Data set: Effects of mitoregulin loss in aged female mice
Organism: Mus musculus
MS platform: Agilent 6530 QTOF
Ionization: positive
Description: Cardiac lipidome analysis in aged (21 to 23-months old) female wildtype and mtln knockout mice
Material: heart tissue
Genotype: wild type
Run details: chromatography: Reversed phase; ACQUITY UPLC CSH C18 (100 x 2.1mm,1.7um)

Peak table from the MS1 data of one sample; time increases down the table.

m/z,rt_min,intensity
1087.734,8.20,3.0e3
1499.058,8.20,3.0e3
714.541,8.20,2.0e3
772.628,8.22,2.8e4
1612.166,8.22,1.3e4
1429.019,8.22,5.9e3
1454.998,8.22,2.4e3
1489.113,8.22,2.2e3
1221.962,8.23,1.2e4
759.554,8.23,3.4e3
1550.135,8.23,2.3e3
950.735,8.23,2.2e3
1520.108,8.24,2.0e4
1407.001,8.24,1.6e4
1588.163,8.24,6.8e3
1569.112,8.24,2.9e3
829.677,8.24,2.5e3
682.694,8.25,2.2e4
1370.955,8.25,1.7e4
682.806,8.25,8.5e3
1350.891,8.25,6.4e3
607.394,8.25,2.0e3
1356.939,8.25,1.9e3
1425.002,8.26,7.0e3
1528.109,8.26,3.2e3
766.798,8.27,2.4e4
1363.854,8.27,1.2e4
1398.988,8.27,1.2e4
797.599,8.27,7.5e3
1568.114,8.27,3.1e3
1384.964,8.27,2.6e3
1558.131,8.27,2.4e3
1445.011,8.27,2.0e3
782.572,8.29,2.8e4
802.577,8.29,2.7e4
1427.015,8.29,1.1e4
766.923,8.29,9.2e3
707.492,8.29,6.5e3
1582.123,8.29,5.7e3
1237.814,8.29,3.7e3
1469.014,8.29,3.2e3
1351.894,8.29,2.4e3
1460.985,8.30,5.3e3
877.677,8.30,2.9e3
749.600,8.31,4.2e3
827.624,8.31,3.3e3
798.548,8.32,2.2e4
716.512,8.32,6.2e3
850.632,8.33,2.2e4
1301.942,8.33,7.5e3
963.581,8.33,2.2e3
762.568,8.35,1.9e4
550.630,8.35,8.0e3
1062.792,8.35,6.5e3
723.526,8.35,5.2e3
848.509,8.35,5.0e3
846.608,8.35,4.0e3
694.497,8.35,2.3e3
701.410,8.36,2.2e4
531.902,8.36,9.7e3
698.593,8.36,3.2e3
999.636,8.37,1.5e4
639.497,8.37,3.1e3
518.390,8.37,1.8e3
659.978,8.38,2.5e3
676.528,8.39,3.6e3
1025.645,8.39,2.4e3
797.619,8.40,2.5e4
856.583,8.40,9.5e3
828.559,8.40,4.4e3
222.112,8.40,3.8e3
785.581,8.40,2.6e3
822.633,8.42,2.8e4
832.585,8.42,9.2e3
517.889,8.42,3.1e3
1572.134,8.42,2.5e3
432.242,8.42,1.9e3
1458.023,8.42,1.8e3
390.312,8.43,3.0e3
1610.122,8.43,2.7e3
338.341,8.43,2.0e3
816.554,8.44,2.7e4
679.470,8.44,1.1e4
1588.132,8.44,5.5e3
881.674,8.44,3.2e3
844.618,8.44,2.6e3
801.067,8.44,2.5e3
895.689,8.44,2.4e3
830.657,8.45,4.9e3
724.523,8.45,3.3e3
1632.171,8.45,2.4e3
1565.144,8.45,1.9e3
860.614,8.46,2.7e4
804.601,8.46,4.5e3
876.591,8.46,3.1e3
842.631,8.46,2.5e3
884.614,8.48,1.3e4
705.490,8.48,3.5e3
732.574,8.48,3.1e3
689.512,8.49,1.0e4
888.648,8.49,1.0e4
815.618,8.49,3.2e3
1546.118,8.49,3.2e3
1591.174,8.49,2.7e3
1586.127,8.49,1.9e3
774.562,8.50,1.4e4
1504.111,8.50,2.7e3
831.569,8.50,2.0e3
975.635,8.51,2.4e3
1007.640,8.52,1.4e4
773.624,8.52,1.4e4
1511.181,8.52,4.5e3
1448.136,8.52,3.4e3
1530.136,8.52,3.0e3
1533.164,8.52,2.5e3
783.598,8.54,1.7e4
865.649,8.54,1.3e4
1537.190,8.54,4.6e3
1514.155,8.54,3.9e3
1556.159,8.54,2.6e3
1554.184,8.54,2.3e3
1536.151,8.54,2.3e3
1598.227,8.54,2.1e3
917.481,8.54,2.0e3
746.453,8.55,9.8e3
1518.261,8.55,3.6e3
1559.179,8.55,2.5e3
1451.113,8.55,2.0e3
805.592,8.55,1.9e3
530.460,8.55,1.8e3
831.576,8.55,1.8e3
1521.228,8.56,7.9e3
303.180,8.56,5.8e3
1540.179,8.56,5.3e3
569.333,8.56,4.6e3
427.252,8.56,4.4e3
783.105,8.56,2.2e3
711.416,8.56,2.0e3
751.408,8.57,1.5e4
1524.196,8.57,6.2e3
767.382,8.57,4.9e3
752.180,8.57,2.7e3
723.178,8.57,2.2e3
914.656,8.58,1.9e3
1566.182,8.59,3.3e3
796.111,8.59,2.7e3
1588.174,8.59,1.9e3
850.633,8.61,1.8e4
1550.211,8.61,1.6e4
1547.236,8.61,6.9e3
798.099,8.61,3.0e3
1571.220,8.61,2.5e3
1569.207,8.62,3.3e3
372.282,8.64,7.5e3
802.596,8.64,3.1e3
1529.162,8.64,2.2e3
792.601,8.65,2.1e4
371.282,8.65,1.6e4
1622.221,8.65,3.1e3
1594.191,8.65,1.9e3
833.647,8.67,1.4e4
1598.208,8.67,1.1e4
799.610,8.67,1.1e4
1573.250,8.67,8.7e3
755.578,8.67,6.0e3
1516.166,8.67,4.4e3
889.734,8.67,4.3e3
875.716,8.67,3.6e3
801.597,8.67,3.2e3
1595.218,8.67,3.1e3
1193.414,8.67,2.9e3
684.203,8.67,2.5e3
731.586,8.67,2.4e3
1581.191,8.67,2.3e3
685.203,8.67,2.0e3
1621.234,8.67,1.9e3
826.580,8.68,1.4e4
916.471,8.68,4.2e3
1013.714,8.68,3.9e3
1202.917,8.68,1.9e3
803.117,8.68,1.9e3
1538.151,8.68,1.8e3
811.103,8.69,8.0e3
809.618,8.69,6.8e3
1584.201,8.69,4.0e3
858.098,8.69,3.9e3
802.603,8.69,3.7e3
572.737,8.69,2.9e3
1604.215,8.69,2.0e3
1025.647,8.69,1.9e3
673.490,8.70,9.1e3
1007.605,8.70,8.9e3
986.548,8.70,3.2e3
809.119,8.70,2.8e3
820.588,8.71,2.0e4
634.540,8.71,9.5e3
767.575,8.71,3.3e3
584.524,8.71,2.6e3
1345.964,8.71,2.5e3
449.331,8.71,1.9e3
807.621,8.72,2.7e4
818.582,8.72,6.2e3
868.563,8.72,2.8e3
842.572,8.72,2.7e3
878.586,8.75,6.9e3
895.576,8.75,4.5e3
828.566,8.75,4.4e3
860.614,8.75,4.1e3
960.494,8.75,3.5e3
1453.116,8.75,3.3e3
639.495,8.75,3.2e3
886.626,8.75,2.2e3
824.113,8.75,2.0e3
660.556,8.77,2.3e4
665.510,8.78,1.8e4
852.593,8.78,3.0e3
904.600,8.78,2.1e3
819.597,8.78,2.0e3
730.576,8.80,3.4e3
720.556,8.81,1.1e4
685.438,8.81,5.0e3
1231.048,8.81,3.2e3
242.284,8.81,2.4e3
1376.140,8.81,2.2e3
548.540,8.82,6.3e3
854.662,8.82,4.8e3
800.575,8.82,2.0e3
691.530,8.83,1.9e4
686.573,8.83,1.5e4
653.656,8.83,9.7e3
707.502,8.83,6.9e3
1154.075,8.83,6.1e3
667.671,8.83,5.8e3
604.507,8.83,4.2e3
1257.069,8.83,3.8e3
808.591,8.84,9.6e3
708.509,8.84,5.2e3
705.568,8.84,2.2e3
777.594,8.84,1.9e3
432.248,8.84,1.8e3
840.644,8.85,9.9e3
801.572,8.85,2.1e3
778.600,8.87,1.3e4
779.609,8.87,1.2e4
761.645,8.87,1.1e4
1181.039,8.87,9.7e3
846.633,8.87,6.6e3
783.605,8.87,3.0e3
775.644,8.87,2.4e3
1179.797,8.87,2.0e3
756.629,8.88,3.2e3
631.471,8.89,2.1e4
818.602,8.89,2.3e3
777.603,8.89,2.0e3
817.904,8.89,1.9e3
768.556,8.90,1.0e4
1209.013,8.90,8.4e3
240.153,8.90,2.1e3
677.512,8.90,1.8e3
717.564,8.91,1.2e4
712.607,8.91,3.7e3
876.651,8.91,3.3e3
842.644,8.91,1.9e3
224.128,8.93,7.9e3
1207.061,8.93,6.6e3
1236.034,8.94,3.5e3
614.549,8.95,1.8e4
693.686,8.95,4.4e3
983.609,8.95,2.1e3
592.568,8.96,2.5e4
1233.070,8.96,1.3e4
679.671,8.96,7.7e3
574.555,8.96,4.3e3
794.594,8.96,3.3e3
630.522,8.96,2.7e3
619.538,8.96,1.9e3
486.408,8.96,1.8e3
512.872,8.97,2.7e4
1024.733,8.97,2.5e4
831.692,8.97,9.4e3
706.636,8.97,3.6e3
793.588,8.97,3.6e3
853.656,8.97,2.2e3
1260.034,8.99,1.9e4
828.641,8.99,7.1e3
874.668,8.99,5.5e3
664.587,8.99,4.4e3
805.672,8.99,4.0e3
1414.154,8.99,2.6e3
898.724,8.99,2.3e3
866.649,8.99,2.2e3
795.636,9.00,2.8e4
776.626,9.00,1.0e4
848.651,9.00,8.7e3
833.608,9.00,7.6e3
849.635,9.00,6.1e3
813.676,9.00,4.9e3
666.796,9.00,3.5e3
999.685,9.00,2.2e3
777.619,9.01,4.4e3
844.642,9.01,3.5e3
502.321,9.02,1.8e3
665.509,9.03,4.7e3
815.083,9.03,3.6e3
543.723,9.04,2.5e3
865.645,9.04,1.9e3
239.224,9.06,2.2e3
121.051,9.07,1.9e3
802.635,9.09,2.8e4
772.614,9.09,8.1e3
825.657,9.09,3.5e3
830.602,9.10,5.8e3
824.629,9.10,4.9e3
761.595,9.10,2.9e3
1229.057,9.10,2.1e3
432.249,9.10,1.9e3
821.651,9.12,1.7e4
826.575,9.12,1.7e4
807.581,9.12,1.1e4
783.582,9.12,2.7e3
829.563,9.12,2.1e3
905.711,9.12,1.8e3
605.585,9.13,1.9e4
748.622,9.13,1.6e4
780.595,9.13,1.4e4
1198.090,9.13,8.0e3
1175.099,9.13,3.3e3
770.601,9.13,2.4e3
624.635,9.13,2.3e3
891.692,9.13,2.0e3
680.699,9.13,1.8e3
610.616,9.14,1.2e4
626.514,9.14,1.1e4
638.657,9.14,1.1e4
591.397,9.14,7.8e3
603.522,9.14,5.3e3
664.671,9.14,4.7e3
1130.126,9.14,3.4e3
590.553,9.14,2.6e3
609.537,9.14,2.1e3
1152.108,9.15,5.7e3
866.663,9.15,4.6e3
718.572,9.15,2.3e3
604.541,9.15,2.2e3
662.572,9.16,5.7e3
679.432,9.17,1.3e4
667.529,9.19,1.1e4
683.501,9.19,4.5e3
649.518,9.22,2.7e3
654.461,9.25,1.6e4
1307.909,9.25,4.0e3
436.644,9.25,3.0e3
701.411,9.25,1.8e3
704.559,9.26,3.5e3
239.223,9.26,3.5e3
761.190,9.26,2.2e3
761.857,9.26,2.1e3
602.549,9.27,6.5e3
261.131,9.27,4.8e3
225.209,9.27,4.7e3
217.104,9.27,4.1e3
331.160,9.27,3.8e3
211.193,9.27,2.5e3
100.112,9.27,2.0e3
227.205,9.27,1.9e3
317.144,9.28,7.3e3
303.129,9.28,4.3e3
580.567,9.29,3.1e3
634.576,9.29,2.2e3
707.502,9.32,2.0e4
591.397,9.32,1.2e4
850.662,9.32,2.6e3
686.572,9.33,2.9e4
916.677,9.33,3.6e3
717.543,9.33,2.0e3
240.153,9.33,1.8e3
824.648,9.34,4.4e3
1177.782,9.34,1.9e3
890.662,9.35,7.6e3
730.575,9.35,6.0e3
1504.202,9.35,3.3e3
830.577,9.35,2.5e3
903.653,9.36,4.8e3
828.610,9.36,3.0e3
1478.185,9.36,2.5e3
780.592,9.38,2.4e4
851.642,9.38,9.5e3
761.590,9.38,2.6e3
1626.345,9.39,3.8e3
783.584,9.39,2.5e3
1648.330,9.39,2.2e3
1600.339,9.40,8.7e3
822.658,9.40,7.1e3
1622.322,9.40,6.4e3
1228.993,9.40,2.5e3
819.686,9.41,7.5e3
606.583,9.41,3.6e3
1215.987,9.41,3.5e3
1603.326,9.41,2.9e3
1574.327,9.42,7.7e3
